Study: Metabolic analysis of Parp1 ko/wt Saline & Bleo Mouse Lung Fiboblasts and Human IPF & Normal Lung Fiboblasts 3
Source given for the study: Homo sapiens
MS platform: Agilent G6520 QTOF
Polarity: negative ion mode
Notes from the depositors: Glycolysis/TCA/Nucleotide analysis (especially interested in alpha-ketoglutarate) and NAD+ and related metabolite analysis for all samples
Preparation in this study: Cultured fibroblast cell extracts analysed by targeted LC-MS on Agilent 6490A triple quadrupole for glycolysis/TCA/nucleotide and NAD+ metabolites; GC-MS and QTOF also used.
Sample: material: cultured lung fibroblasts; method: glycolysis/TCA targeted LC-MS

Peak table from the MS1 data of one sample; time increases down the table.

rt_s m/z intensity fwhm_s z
89 199.168 7.8e2 49 -
89 183.006 6.3e2 7 -
89 340.993 5.9e2 10 -
89 211.063 5.6e2 32 -
89 94.924 5.4e2 29 -
91 156.990 1.0e3 12 -
91 724.482 5.0e2 17 -
91 386.819 4.9e2 8 -
92 121.033 1.2e3 47 -
92 1010.018 5.9e2 35 -
93 151.052 1.1e3 15 -
93 274.049 8.9e2 10 -
93 298.996 8.7e2 15 -
93 187.096 7.9e2 14 -
93 387.013 7.0e2 14 -
93 242.216 5.0e2 7 -
94 311.165 8.0e2 7 -
95 305.024 9.2e2 11 -
95 271.084 8.2e2 36 -
96 269.249 8.5e2 10 -
96 142.020 6.7e2 33 -
96 989.006 5.3e2 13 -
96 723.489 5.3e2 6 -
96 1006.981 4.9e2 22 -
97 183.004 1.1e3 72 -
97 135.895 7.1e2 11 -
97 1022.052 5.1e2 32 -
99 1007.998 1.1e3 54 -
99 709.941 7.6e2 29 -
99 197.060 5.5e2 15 -
100 303.232 9.0e2 61 -
100 156.987 6.4e2 15 -
100 429.007 6.4e2 22 -
100 692.961 6.2e2 10 -
100 282.251 5.2e2 22 -
101 701.521 5.2e2 14 -
102 703.548 9.6e2 7 -
102 152.933 7.4e2 43 -
102 874.178 6.6e2 18 -
102 209.065 5.5e2 6 -
103 150.931 9.0e2 9 -
103 947.198 8.6e2 21 -
103 675.502 5.8e2 13 -
103 984.993 5.6e2 21 -
104 189.002 6.5e2 13 -
104 726.146 5.3e2 10 -
105 347.009 9.5e2 20 -
105 679.510 9.1e2 11 -
105 729.132 7.0e2 17 -
105 177.038 6.3e2 16 -
105 340.993 6.1e2 9 -
105 681.567 5.9e2 6 -
105 521.080 5.5e2 11 -
105 803.153 5.4e2 8 1
106 655.120 1.1e3 9 1
106 495.094 1.0e3 13 1
106 345.015 8.2e2 8 -
106 582.101 6.7e2 9 -
106 463.304 5.9e2 11 -
106 435.070 5.5e2 4 -
106 730.139 5.4e2 8 -
106 401.037 5.4e2 15 -
106 256.991 5.0e2 5 -
107 431.031 1.2e3 14 -
107 445.082 1.0e3 15 -
107 285.044 9.3e2 8 -
107 581.100 9.2e2 9 -
107 413.280 9.1e2 4 -
107 507.068 6.9e2 10 -
107 267.057 6.9e2 10 -
107 586.493 6.1e2 9 -
107 1036.065 5.4e2 45 -
107 840.001 5.4e2 7 -
107 731.140 5.1e2 10 -
107 882.022 4.9e2 20 -
108 221.048 1.2e3 8 -
108 461.291 1.1e3 10 -
108 341.071 1.1e3 10 -
108 867.578 8.8e2 5 -
108 725.531 5.6e2 17 -
108 858.972 5.4e2 22 -
108 132.989 5.1e2 11 -
109 375.046 1.2e3 11 -
109 505.048 8.6e2 10 -
109 415.089 8.5e2 13 -
109 434.080 7.3e2 10 -
109 349.051 5.2e2 14 -
109 337.035 5.0e2 6 -
109 417.309 5.0e2 5 -
110 796.540 1.2e3 4 -
110 301.037 1.0e3 11 -
110 151.050 9.6e2 7 -
110 507.080 8.8e2 10 -
110 205.161 8.4e2 7 -
110 147.029 7.0e2 14 -
110 432.031 5.8e2 14 -
111 301.032 1.1e3 15 -
111 358.013 8.5e2 13 -
111 166.155 7.8e2 7 -
111 473.216 7.3e2 16 -
111 206.999 6.6e2 7 -
111 116.075 5.5e2 21 -
111 738.487 5.3e2 4 -
112 469.944 9.8e2 8 -
112 166.159 8.8e2 6 -
112 501.089 8.3e2 13 -
112 449.064 8.1e2 12 -
112 789.548 7.1e2 11 -
112 804.581 6.6e2 11 -
112 822.572 5.9e2 13 -
113 838.553 1.1e3 12 1
113 845.593 9.7e2 20 -
113 969.006 7.7e2 38 -
113 757.979 6.9e2 66 -
113 892.601 6.9e2 12 -
113 481.960 6.2e2 12 -
113 192.957 6.0e2 58 -
113 852.597 5.4e2 8 -
114 999.013 7.4e2 12 -
114 797.544 7.3e2 20 -
114 824.572 7.1e2 6 1
114 209.068 7.1e2 20 -
114 552.324 5.0e2 12 -
115 762.550 1.1e3 11 -
115 602.340 9.5e2 7 -
115 253.087 8.4e2 10 -
115 776.562 6.9e2 12 -
116 846.605 1.1e3 8 -
116 778.558 8.1e2 10 -
116 716.524 7.5e2 10 -
116 737.531 7.1e2 14 -
116 821.574 6.6e2 17 -
116 1090.245 5.8e2 30 1
116 425.066 5.4e2 8 -
117 578.335 1.1e3 12 1
117 480.307 9.7e2 8 -
117 242.171 8.3e2 25 -
117 584.359 8.2e2 10 -
117 427.009 6.2e2 9 -
118 741.506 7.0e2 10 -
118 596.523 6.2e2 29 -
118 286.103 5.4e2 18 -
118 118.970 5.4e2 8 -
119 177.041 8.9e2 42 -
120 156.991 1.1e3 11 -
120 557.324 7.1e2 10 -
121 1031.014 1.2e3 28 -
121 1007.996 1.1e3 11 -
121 709.948 4.9e2 6 -
122 680.565 8.9e2 24 -
122 703.547 8.0e2 31 -
122 269.247 7.0e2 11 -
122 152.936 7.0e2 22 -
122 741.498 5.5e2 9 -
123 279.233 8.3e2 44 -
123 221.045 6.3e2 9 -
124 481.220 6.0e2 19 -
124 843.566 5.9e2 5 -
124 824.570 5.0e2 13 -
125 1016.216 1.1e3 6 -
125 681.573 6.4e2 19 -
125 821.566 6.0e2 23 -
126 679.511 6.7e2 20 -
126 681.566 6.5e2 11 -
126 704.585 5.3e2 12 -
126 653.530 5.0e2 10 -
127 185.153 5.9e2 9 -
127 94.924 5.0e2 44 -
128 199.169 6.6e2 29 -
128 242.173 6.4e2 8 -
128 380.995 5.1e2 8 -
128 242.215 5.1e2 9 -
130 122.029 5.1e2 15 -
131 142.020 7.9e2 24 -
132 706.630 6.6e2 25 -
132 864.574 6.1e2 16 -
133 151.049 8.1e2 13 -
133 844.582 7.8e2 12 -
133 340.997 5.9e2 12 -
133 785.973 5.8e2 13 -
133 1080.007 5.7e2 47 -
134 935.957 6.9e2 10 -
134 113.021 6.8e2 54 -
134 649.119 6.0e2 10 -
135 199.075 6.9e2 17 -
135 866.583 4.9e2 8 -
136 1034.988 8.5e2 92 -
136 156.988 7.7e2 30 -
136 1010.022 5.2e2 21 -
136 704.619 4.9e2 8 -
137 976.006 5.3e2 9 -
138 498.087 6.2e2 6 -
138 469.939 6.1e2 11 -
139 684.594 6.9e2 28 -
140 242.177 8.1e2 7 -
140 262.061 4.9e2 12 -
141 317.076 7.3e2 10 -
141 345.009 6.2e2 40 -
143 201.038 5.8e2 8 -
143 197.061 5.4e2 11 -
143 703.542 5.3e2 7 -
144 242.060 9.7e2 6 -
145 603.957 9.3e2 21 -
145 757.977 8.3e2 20 -
145 347.009 8.3e2 48 -
145 593.978 7.6e2 54 -
145 582.950 6.0e2 10 -
145 189.005 5.4e2 8 -
145 387.008 5.1e2 16 -
146 817.568 1.2e3 23 -
146 150.933 1.1e3 33 -
146 183.004 1.0e3 22 -
146 152.931 1.0e3 14 -
146 118.974 9.2e2 13 -
146 884.005 8.1e2 19 -
146 632.266 7.7e2 11 -
146 305.244 7.5e2 9 -
146 481.966 6.4e2 9 -
147 526.315 9.6e2 6 -
147 130.087 7.8e2 60 -
147 561.332 7.8e2 12 -
147 968.997 7.7e2 38 -
147 282.249 5.3e2 24 -
147 858.978 5.1e2 14 -
147 1015.985 5.1e2 40 -
147 871.682 5.0e2 12 -
148 604.234 1.1e3 12 1
148 303.233 8.8e2 8 -
148 846.629 8.1e2 4 1
148 305.247 7.9e2 26 -
148 502.267 6.2e2 8 -
148 236.178 5.9e2 12 -
148 840.005 5.4e2 35 -
148 1092.143 5.2e2 17 -
149 316.074 8.2e2 19 -
149 632.259 6.4e2 7 -
149 687.543 6.2e2 6 -
149 409.234 5.7e2 7 -
149 616.290 4.9e2 6 -
150 508.337 9.9e2 9 -
150 778.570 8.8e2 16 1
150 736.522 7.9e2 6 -
150 588.258 7.4e2 13 -
150 844.597 6.5e2 6 -
150 789.603 5.7e2 10 -
150 735.527 5.6e2 6 -
150 585.359 5.4e2 9 -
151 795.561 9.0e2 12 -
151 540.354 7.8e2 7 -
151 271.086 7.6e2 24 -
151 741.520 6.1e2 19 -
151 1010.020 6.1e2 15 -
151 959.238 5.9e2 11 -
151 845.633 5.6e2 8 -
152 1008.005 1.2e3 111 -
152 303.230 1.1e3 23 -
152 371.070 6.2e2 4 -
153 158.081 6.4e2 34 -
154 858.975 5.2e2 95 -
155 736.498 9.2e2 7 -
156 999.015 8.7e2 126 -
156 279.233 8.4e2 11 -
157 720.497 1.1e3 17 1
157 135.044 1.1e3 10 -
157 296.082 6.2e2 10 -
157 295.070 6.0e2 13 -
157 715.511 5.9e2 30 -
157 867.000 5.6e2 49 -
158 134.046 1.2e3 8 -
158 143.108 1.1e3 9 -
159 742.532 1.0e3 26 1
159 356.100 7.4e2 12 -
159 688.488 6.2e2 12 -
159 225.082 5.2e2 5 -
159 311.173 5.0e2 12 -
160 883.999 7.4e2 11 -
160 1036.069 6.5e2 34 -
160 789.531 6.4e2 9 -
160 340.987 5.3e2 9 -
161 298.042 6.8e2 10 -
161 242.177 6.0e2 13 -
161 572.480 5.8e2 23 -
161 727.545 5.5e2 13 -
162 700.526 1.1e3 14 1
162 116.072 5.3e2 43 -
163 209.069 8.8e2 9 -
163 395.152 6.6e2 12 -
164 325.084 1.0e3 13 -
164 271.090 7.0e2 8 -
165 269.246 1.0e3 15 -
165 941.199 6.9e2 12 -
165 994.015 5.6e2 14 -
166 648.128 7.7e2 26 -
166 327.078 5.9e2 10 -
167 796.162 9.3e2 35 -
167 1005.005 5.2e2 76 -
167 717.528 4.9e2 6 -
168 116.969 1.2e3 14 -
168 174.987 6.6e2 4 -
168 943.203 6.3e2 17 -
168 116.929 5.5e2 10 -
168 151.043 5.4e2 8 -
169 305.019 1.1e3 51 -
169 785.974 1.0e3 9 -
169 340.991 6.1e2 15 -
170 752.536 1.1e3 15 -
170 497.091 7.5e2 15 -
170 199.169 6.5e2 6 -
171 762.520 8.1e2 8 -
171 311.169 6.2e2 13 -
171 177.042 5.9e2 8 -
172 935.962 1.0e3 10 -
172 387.014 6.2e2 28 -
173 869.528 9.7e2 14 -
173 753.544 7.2e2 16 -
173 778.561 6.6e2 14 -
173 777.555 6.5e2 38 -
173 429.009 5.9e2 13 -
173 733.489 5.2e2 9 -
174 603.958 9.0e2 70 -
174 737.519 8.5e2 11 -
174 728.545 7.8e2 10 -
174 152.934 7.3e2 40 -
174 174.990 7.1e2 5 -
174 845.529 5.9e2 9 -
174 209.070 5.6e2 8 -
174 709.482 5.3e2 4 -
175 767.519 1.0e3 5 -
175 305.244 6.8e2 16 -
175 729.541 5.9e2 15 -
175 984.997 5.3e2 13 -
176 839.480 9.4e2 16 -
176 279.233 6.7e2 11 -
176 713.510 5.0e2 18 -
176 197.059 4.9e2 12 -
177 843.516 1.2e3 14 1
177 797.155 5.3e2 12 -
177 293.174 5.1e2 17 -
177 735.509 4.9e2 10 -
178 319.119 1.1e3 13 -
179 111.021 9.0e2 11 -
179 671.465 6.0e2 14 -
180 661.478 9.4e2 15 -
180 685.484 9.1e2 15 1
180 248.041 6.3e2 21 -
180 709.476 4.9e2 10 -
181 726.532 6.4e2 22 -
181 647.464 5.1e2 15 -
181 94.924 5.1e2 35 -
182 263.051 9.9e2 17 -
182 588.461 8.3e2 12 -
182 150.932 8.0e2 7 -
182 249.973 5.1e2 46 -
183 711.494 5.0e2 7 -
184 174.994 8.9e2 7 -
184 676.501 5.7e2 10 -
185 618.476 9.0e2 15 -
185 674.492 8.3e2 9 -
185 762.520 6.2e2 8 -
185 660.466 6.0e2 12 -
185 259.094 5.3e2 8 -
186 229.054 9.2e2 7 -
186 602.446 7.0e2 6 -
186 347.005 6.9e2 16 -
186 201.039 5.9e2 9 -
187 257.240 6.5e2 7 -
187 469.938 5.7e2 9 -
188 357.931 1.0e3 22 -
188 828.986 8.7e2 56 -
188 969.000 7.8e2 61 -
188 840.001 6.0e2 32 -
188 709.932 5.1e2 13 -
189 225.077 8.1e2 20 -
189 590.443 7.8e2 13 -
189 605.462 7.7e2 11 1
189 792.554 7.4e2 15 -
189 1036.071 6.7e2 44 -
189 293.179 6.4e2 13 -
189 463.294 5.6e2 11 -
189 181.006 5.1e2 14 -
190 799.543 8.8e2 17 -
190 199.168 7.5e2 34 -
190 526.292 6.9e2 14 -
190 528.301 6.0e2 10 -
191 229.050 9.7e2 10 -
191 130.087 8.2e2 43 -
192 314.078 1.0e3 21 -
192 151.052 9.4e2 26 -
192 479.300 6.6e2 15 -
192 116.928 5.3e2 14 -
192 158.081 5.1e2 14 -
192 211.067 5.0e2 7 -
193 266.088 1.1e3 18 -
193 884.006 7.2e2 99 -
193 231.045 5.8e2 5 -
193 177.037 5.7e2 12 -
193 340.990 5.6e2 27 -
194 744.492 1.1e3 26 -
194 113.021 8.6e2 32 -
194 503.963 5.8e2 11 -
